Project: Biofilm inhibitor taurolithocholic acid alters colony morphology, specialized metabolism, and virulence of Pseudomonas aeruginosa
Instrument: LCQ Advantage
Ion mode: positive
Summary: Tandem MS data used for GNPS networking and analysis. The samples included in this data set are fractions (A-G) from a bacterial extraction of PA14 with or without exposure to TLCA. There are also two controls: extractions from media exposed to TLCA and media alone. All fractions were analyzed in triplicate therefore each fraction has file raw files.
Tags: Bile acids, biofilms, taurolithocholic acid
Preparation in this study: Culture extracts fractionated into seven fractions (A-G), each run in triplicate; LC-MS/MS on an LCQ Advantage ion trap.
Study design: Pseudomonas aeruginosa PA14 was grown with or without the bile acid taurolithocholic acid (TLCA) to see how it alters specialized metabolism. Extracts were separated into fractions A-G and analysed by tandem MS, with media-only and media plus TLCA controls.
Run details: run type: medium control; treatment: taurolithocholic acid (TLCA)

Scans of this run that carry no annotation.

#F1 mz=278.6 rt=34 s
strong (>30%): 204.6 149.0
medium (5-30%): 166.7 165.8 237.1 202.8
weak (<5%): 261.0

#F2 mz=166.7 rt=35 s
strong (>30%): 148.9 138.9
medium (5-30%): 150.2 147.8 104.8

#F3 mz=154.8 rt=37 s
strong (>30%): 136.6 126.3
medium (5-30%): 108.5 99.0 82.8
weak (<5%): 109.1

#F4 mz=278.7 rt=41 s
strong (>30%): 149.0 204.5 203.9
medium (5-30%): 166.7 261.0
weak (<5%): 222.6

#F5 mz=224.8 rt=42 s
strong (>30%): 180.8
medium (5-30%): 196.8 206.7 205.7
weak (<5%): 209.8 198.6 224.7 140.8

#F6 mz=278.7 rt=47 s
strong (>30%): 204.6 148.8
medium (5-30%): 120.9 166.8

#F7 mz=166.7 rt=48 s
strong (>30%): 148.9 166.9
medium (5-30%): 105.5 83.5 70.7
weak (<5%): 138.7

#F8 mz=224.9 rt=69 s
strong (>30%): 180.8
medium (5-30%): 196.9 128.7 206.3 123.0 192.8
weak (<5%): 177.8

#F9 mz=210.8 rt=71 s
strong (>30%): 166.8 148.9
medium (5-30%): 211.0 182.8 146.8 149.9 192.6 86.0 150.8 155.4
weak (<5%): 122.9 193.5 174.8

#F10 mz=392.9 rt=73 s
strong (>30%): 148.9 279.7 150.0 278.7 166.7
medium (5-30%): 261.3 167.7 260.2 262.1 150.9 168.8

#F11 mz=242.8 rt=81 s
strong (>30%): 243.0
medium (5-30%): 224.7 152.8 182.5 133.0 165.4 196.8 168.6 164.7
weak (<5%): 166.1 188.6 178.6

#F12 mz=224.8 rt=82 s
strong (>30%): 180.8
medium (5-30%): 196.7 206.8 205.6

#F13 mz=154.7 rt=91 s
strong (>30%): 136.8
medium (5-30%): 112.9 96.6 118.8 94.8 154.9 133.8 126.8 80.7 108.8

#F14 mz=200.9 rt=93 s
strong (>30%): 182.3 200.9 128.8
medium (5-30%): 164.5 172.8 112.6
weak (<5%): 122.6

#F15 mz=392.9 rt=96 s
strong (>30%): 279.7 148.9 149.9 278.8 166.7 167.7
medium (5-30%): 260.6 261.6 280.8 112.5 258.1 277.9 262.5 258.9 252.0
weak (<5%): 113.5

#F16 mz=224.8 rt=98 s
strong (>30%): 180.8 224.5
medium (5-30%): 110.7 196.9 206.9 154.3 208.3 120.9 178.5 132.4 139.6 106.7

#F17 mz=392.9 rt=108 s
strong (>30%): 279.7 149.0 150.0 278.7 166.6 167.6 261.5
medium (5-30%): 260.4 258.8 150.8 259.5
weak (<5%): 280.7 112.6

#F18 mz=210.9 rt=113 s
strong (>30%): 166.8 149.0 192.5
medium (5-30%): 182.7 122.6 211.0 147.0 81.0 85.8 164.5 104.8 150.6
weak (<5%): 140.9

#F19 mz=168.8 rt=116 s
strong (>30%): 150.7 106.8 140.8
medium (5-30%): 108.8 78.5 125.9 122.8

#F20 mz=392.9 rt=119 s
strong (>30%): 279.7 149.0 166.7 149.9 278.7
medium (5-30%): 167.7 280.7 260.9 261.6 151.0 259.9 111.8
weak (<5%): 113.5 120.9

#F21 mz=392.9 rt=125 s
strong (>30%): 148.9 279.7 278.6 166.7 149.9
medium (5-30%): 167.8 280.7 261.5 260.0 260.7 259.3

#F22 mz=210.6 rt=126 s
strong (>30%): 148.9 166.9 182.7 164.8
medium (5-30%): 168.9 140.8 192.8 85.8 105.0 142.8 211.0 94.7
weak (<5%): 179.8

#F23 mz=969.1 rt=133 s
strong (>30%): 932.4 922.4 941.2 772.2 910.8 489.2 735.3 857.5
medium (5-30%): 901.3 602.6 784.1 896.5 893.6 897.2 488.3 945.1 380.4

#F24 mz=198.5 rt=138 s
strong (>30%): 180.7 124.6 179.8 155.7
medium (5-30%): 152.9 183.5 165.7 166.9 154.6 138.8 113.8 127.0 169.2 164.4 184.2 198.7 184.9 123.9 68.8 85.8
weak (<5%): 122.9 84.5

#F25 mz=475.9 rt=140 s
strong (>30%): 351.8 380.5 334.3 394.8 460.9 354.6 343.5 379.3 381.2 395.4 361.0 352.7
medium (5-30%): 458.5 366.8 393.6 335.8 398.2 357.1 402.9 378.7 333.5 364.0 475.9 376.7 355.2

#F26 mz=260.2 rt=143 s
strong (>30%): 241.8 240.9 242.9 223.7 224.9 82.6 184.8 231.4
medium (5-30%): 260.5 234.2 146.7 227.4 185.7 245.4 214.8 221.7 246.9 163.0

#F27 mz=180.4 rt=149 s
strong (>30%): 162.7
medium (5-30%): 161.7 134.7 164.6 104.7 122.2 148.1 152.9 124.9 151.7 148.9 106.9

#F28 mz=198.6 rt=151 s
strong (>30%): 166.7 180.8 124.7 198.2
medium (5-30%): 138.7 142.7 181.8 184.3 95.9 156.7 162.0 136.6 179.4 192.7 119.7 112.7 164.7 148.8
weak (<5%): 86.0 170.7

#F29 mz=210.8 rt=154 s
strong (>30%): 148.9 210.9 166.8 182.8
medium (5-30%): 140.8 192.1 178.8 195.7 156.5 192.8 83.7 174.9 154.8 177.5 94.9 189.6 122.8 69.9 149.6
weak (<5%): 184.9

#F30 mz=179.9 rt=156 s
strong (>30%): 162.8 180.1 152.8 104.9 134.8
medium (5-30%): 136.8 133.3 161.9 116.8 149.6 160.8

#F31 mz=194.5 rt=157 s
strong (>30%): 179.5 161.6 194.8 176.6
medium (5-30%): 166.8 175.6 177.8 106.8 99.8 183.5 158.8
weak (<5%): 178.5 132.2

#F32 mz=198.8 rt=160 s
strong (>30%): 180.8 166.6 184.4 152.6
medium (5-30%): 124.8 179.5 165.8 85.8 144.7 139.7 142.0 154.6 199.0 153.8 178.6
weak (<5%): 164.6 170.0 168.3

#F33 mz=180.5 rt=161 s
strong (>30%): 162.6
medium (5-30%): 152.2 122.7 144.9 166.5 180.8 152.9 121.0 163.5 118.6 106.8 105.8 104.7 154.6 80.9 69.8 134.5
weak (<5%): 148.6 165.6

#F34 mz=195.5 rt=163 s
strong (>30%): 180.1 162.7 176.9 166.9 163.7
medium (5-30%): 101.6 146.7 181.2 106.6 152.9 134.9 150.5 120.7 136.0 178.9

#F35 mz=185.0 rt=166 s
strong (>30%): 155.7 167.2 156.8
medium (5-30%): 154.8 152.6 166.4 149.0 184.6 182.8 139.9 140.9 83.0 85.8 165.2 168.0
weak (<5%): 138.7 122.8 69.5 120.5

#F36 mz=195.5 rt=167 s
strong (>30%): 180.5 166.7 177.1 148.7 176.4
medium (5-30%): 150.6 132.6 88.7 162.5 179.5 122.8 160.0 177.7 139.0 178.5 163.6 152.7
weak (<5%): 195.6

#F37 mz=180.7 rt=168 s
strong (>30%): 180.9 162.8
medium (5-30%): 161.8 148.2 120.9 149.0 152.8 163.8 85.8 166.2 124.6 86.9 122.8 106.0 151.9 165.2
weak (<5%): 95.8 119.8 134.8

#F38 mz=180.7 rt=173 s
strong (>30%): 162.7 180.9 148.6
medium (5-30%): 122.9 151.8 104.8 120.7 60.0 166.2 165.5 134.7
weak (<5%): 95.4

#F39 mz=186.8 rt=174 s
strong (>30%): 168.8 186.7 154.7
medium (5-30%): 122.8 150.6 171.5 136.7 167.9 99.5 115.6 175.7 140.3 128.8 153.0 176.9 158.8 112.7

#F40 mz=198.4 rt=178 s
strong (>30%): 180.9
medium (5-30%): 170.9 166.0 172.6 152.8 124.8 183.5 169.9 70.7 85.8 162.7 171.9 179.8

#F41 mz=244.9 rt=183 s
strong (>30%): 180.9
medium (5-30%): 226.8
weak (<5%): 216.6

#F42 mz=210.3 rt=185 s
strong (>30%): 192.8 182.6 177.5
medium (5-30%): 210.6 180.6 148.7 185.0 195.4 193.8 192.1 163.3 194.5 181.5 94.8
weak (<5%): 100.9 167.0 174.7 178.9 108.1 153.1

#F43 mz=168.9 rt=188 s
strong (>30%): 69.8 168.8 140.8 150.6
medium (5-30%): 136.7 151.9 108.8 123.7 154.5 69.1 95.9
weak (<5%): 123.0 149.6 135.7

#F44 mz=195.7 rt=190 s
strong (>30%): 181.4 163.6 162.7 166.7
medium (5-30%): 194.0 132.8 180.6 179.6 176.7 150.2 178.8 174.5 106.2 124.7
weak (<5%): 195.7

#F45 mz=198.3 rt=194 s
strong (>30%): 180.9 179.7
medium (5-30%): 162.6 154.8 114.0 86.7 121.0 124.8 158.4 169.6 151.5 85.8 165.4 85.1 164.6 152.7

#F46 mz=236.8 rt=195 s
strong (>30%): 219.7
medium (5-30%): 201.7 191.8
weak (<5%): 190.7 218.6

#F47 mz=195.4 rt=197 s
strong (>30%): 176.9 162.8 180.0
medium (5-30%): 180.7 166.7 176.2 106.7 132.8 181.6 148.8 120.9 137.1 179.1 104.8 109.3 167.7
weak (<5%): 161.8 127.9 88.1

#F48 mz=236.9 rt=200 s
strong (>30%): 219.6
medium (5-30%): 201.8 191.8 190.7 173.8

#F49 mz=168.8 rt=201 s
strong (>30%): 168.9 150.8 69.8 140.8
medium (5-30%): 108.7 151.8 132.7 154.4 121.8 122.9 113.0 120.1
weak (<5%): 136.6 140.0 159.4 79.0 76.9 131.7

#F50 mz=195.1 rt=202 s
strong (>30%): 177.0 166.9 162.7
medium (5-30%): 180.0 148.7 88.7 132.8 118.4 151.5 161.6 195.2 163.7 106.9 180.6 94.8 135.1 150.7 178.7
weak (<5%): 185.4

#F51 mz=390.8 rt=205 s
strong (>30%): 148.9 278.7 166.7
medium (5-30%): 260.5 277.9
